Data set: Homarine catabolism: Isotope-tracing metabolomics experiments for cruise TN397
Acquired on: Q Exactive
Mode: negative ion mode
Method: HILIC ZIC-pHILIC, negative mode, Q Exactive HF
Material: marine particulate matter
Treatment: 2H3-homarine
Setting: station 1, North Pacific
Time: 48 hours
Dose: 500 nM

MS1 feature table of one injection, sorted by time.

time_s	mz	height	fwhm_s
351	293.1763	7.2e4	130
351	103.0290	4.5e4	10
352	61.9863	9.3e4	8
352	176.0571	7.6e4	19
352	131.0434	6.0e4	4
352	78.9656	5.8e4	17
353	146.0463	9.7e4	4
353	178.0615	5.6e4	5
353	473.2829	4.4e4	10
354	61.0174	4.7e5	7
354	97.0032	6.3e4	15
354	222.9694	3.9e4	11
356	227.2016	4.9e4	28
356	115.0057	4.5e4	5
357	235.9535	1.0e5	13
357	248.7662	6.7e4	12
358	114.9352	1.3e5	49
358	227.1048	6.2e4	11
358	77.9684	5.6e4	21
358	132.0191	4.6e4	11
360	80.0242	1.1e5	8
360	115.0502	9.5e4	11
360	137.0710	6.5e4	15
360	61.0102	6.3e4	12
360	129.0296	4.6e4	10
361	76.9868	4.9e5	6
361	65.9974	3.8e5	10
361	138.0663	3.6e5	10
361	121.0397	3.3e5	10
361	108.0192	3.0e5	9
361	94.0035	3.0e5	5
361	119.0604	2.4e5	15
361	225.0891	2.0e5	9
361	161.0825	2.0e5	10
361	117.0197	2.0e5	5
361	158.0464	1.7e5	5
361	104.0243	1.6e5	10
361	114.0186	1.6e5	16
361	213.0891	1.3e5	25
361	210.0782	1.2e5	14
361	122.0713	1.2e5	9
361	201.0778	9.2e4	14
361	132.0386	7.8e4	12
361	116.0342	7.8e4	8
361	100.0029	7.3e4	51
361	126.0662	6.7e4	9
361	139.0613	6.2e4	14
361	215.1045	6.0e4	13
361	179.0568	5.9e4	8
361	243.0997	5.9e4	7
361	255.0997	5.1e4	8
362	164.0569	5.6e4	46
362	218.1047	5.3e4	10
362	191.0567	5.2e4	13
362	226.9253	4.2e4	11
362	149.0540	4.1e4	12
363	85.0031	5.3e4	8
363	172.0703	4.1e4	8
364	134.0588	1.1e5	40
364	115.0291	1.1e5	29
364	169.0513	1.0e5	15
364	125.0710	8.5e4	8
364	119.0478	7.9e4	7
364	311.1690	7.0e4	20
364	205.0727	6.5e4	15
364	211.0735	6.2e4	12
364	137.0540	5.7e4	13
364	201.0889	5.4e4	8
364	187.0813	5.4e4	9
364	108.0322	5.3e4	11
364	124.0578	4.9e4	12
364	229.0842	4.1e4	7
364	165.0407	3.8e4	12
365	84.0192	2.5e5	9
365	176.0823	5.5e4	14
366	112.0505	1.0e5	9
366	85.0395	9.0e4	25
366	178.0727	6.4e4	21
366	230.1046	6.0e4	20
366	131.0434	5.6e4	9
366	96.0192	5.6e4	14
366	78.9656	5.0e4	10
367	117.0195	1.3e5	4
367	196.0624	7.7e4	68
367	200.0573	4.5e4	4
368	199.1700	6.2e4	42
368	78.9177	5.3e4	36
368	82.0484	4.0e4	5
368	79.9562	3.9e4	5
368	115.0138	4.3e4	14
369	248.7664	8.1e4	7
370	94.0035	2.1e5	5
370	117.0197	1.9e5	3
370	119.0240	1.7e5	14
370	93.0196	1.3e5	7
370	146.0544	1.2e5	4
370	164.0458	1.1e5	12
370	155.0354	1.0e5	15
370	94.0399	9.8e4	5
370	146.0463	9.3e4	16
